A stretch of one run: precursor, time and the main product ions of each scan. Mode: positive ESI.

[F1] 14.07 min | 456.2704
(113.129,4)
(123.935,3)
(133.078,4)
(166.089,7)
(175.034,4)
(177.132,3)
(188.103,4)
(210.115,6)
(232.091,3)
(232.133,3)
(304.094,4)
(304.676,4)
(350.256,4)
(389.220,11)
(389.713,3)
(407.211,4)
(432.186,3)
(445.276,6)
(451.223,6)
(453.219,4)
(453.281,5)
(456.272,100)

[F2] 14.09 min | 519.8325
(89.053,18)
(133.084,69)
(177.111,34)
(190.905,19)
(216.923,21)
(226.953,27)
(232.126,20)
(277.210,23)
(300.202,17)
(452.782,29)
(453.290,20)
(455.259,55)
(456.258,17)
(503.309,100)
(509.345,24)
(509.848,26)
(511.313,25)
(511.818,55)
(512.322,19)
(517.359,50)
(517.856,22)
(519.833,39)

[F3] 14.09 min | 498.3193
(133.084,5)
(277.216,5)
(430.765,4)
(494.321,6)
(495.257,4)
(495.324,100)
(496.320,26)

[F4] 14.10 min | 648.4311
(121.064,10)
(133.084,32)
(147.066,13)
(165.092,12)
(177.112,11)
(193.118,7)
(199.065,7)
(221.143,9)
(226.944,8)
(259.203,7)
(277.094,7)
(277.218,9)
(278.212,8)
(309.193,7)
(339.913,7)
(341.943,7)
(397.242,12)
(408.790,10)
(581.364,56)
(582.409,16)
(646.382,10)
(648.432,100)

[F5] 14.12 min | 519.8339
(87.040,28)
(89.057,41)
(90.058,22)
(133.096,22)
(166.087,32)
(177.110,100)
(188.107,34)
(199.120,31)
(254.146,22)
(265.162,23)
(277.213,34)
(348.225,28)
(452.779,26)
(455.264,33)
(455.767,26)
(503.302,63)
(508.847,34)
(509.336,45)
(511.318,52)
(511.829,51)
(517.352,84)
(519.832,50)

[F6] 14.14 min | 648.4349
(87.039,9)
(121.067,10)
(131.069,9)
(133.083,14)
(142.061,8)
(175.121,9)
(177.108,10)
(178.116,8)
(184.848,9)
(226.954,10)
(228.817,9)
(233.188,20)
(244.162,12)
(249.129,8)
(277.220,28)
(500.823,10)
(509.266,9)
(544.842,8)
(581.370,46)
(611.371,8)
(644.396,11)
(648.435,100)

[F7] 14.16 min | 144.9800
(121.964,100)
(131.960,10)
(144.980,29)

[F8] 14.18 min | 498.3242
(89.055,4)
(177.109,4)
(226.945,4)
(495.321,100)
(496.322,26)
(498.324,7)

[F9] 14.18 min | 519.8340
(89.058,100)
(133.083,55)
(155.101,31)
(177.116,83)
(188.103,36)
(233.189,43)
(243.086,31)
(263.171,30)
(278.224,55)
(305.993,30)
(348.201,31)
(437.249,31)
(452.781,56)
(453.280,37)
(455.266,41)
(456.269,43)
(503.303,70)
(508.833,47)
(509.346,55)
(511.319,92)
(517.294,42)
(519.831,92)

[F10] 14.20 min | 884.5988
(87.039,4)
(89.056,12)
(121.063,4)
(133.087,11)
(147.078,6)
(149.094,5)
(175.094,5)
(177.113,5)
(233.189,18)
(277.217,10)
(278.220,5)
(311.297,74)
(312.303,14)
(313.311,4)
(321.248,6)
(669.429,3)
(713.445,22)
(714.451,18)
(757.467,7)
(867.577,8)
(868.593,6)
(884.598,100)

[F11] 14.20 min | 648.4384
(87.975,5)
(108.090,8)
(133.084,21)
(186.127,5)
(233.192,8)
(242.922,6)
(245.074,7)
(247.827,7)
(272.985,6)
(311.134,12)
(351.968,7)
(447.087,8)
(478.803,7)
(566.838,11)
(579.183,6)
(581.369,31)
(582.318,5)
(582.361,12)
(583.422,7)
(610.880,7)
(632.396,6)
(648.432,100)

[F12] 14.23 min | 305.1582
(80.946,2)
(91.050,1)
(107.952,2)
(132.060,3)
(140.973,2)
(168.039,3)
(208.167,2)
(236.991,3)
(263.096,2)
(303.099,3)
(303.139,3)
(305.158,100)

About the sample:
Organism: Citrus sinensis
Mass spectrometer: maXis 4G
Sample: extract: ethanol (100%); material: leaf
Project: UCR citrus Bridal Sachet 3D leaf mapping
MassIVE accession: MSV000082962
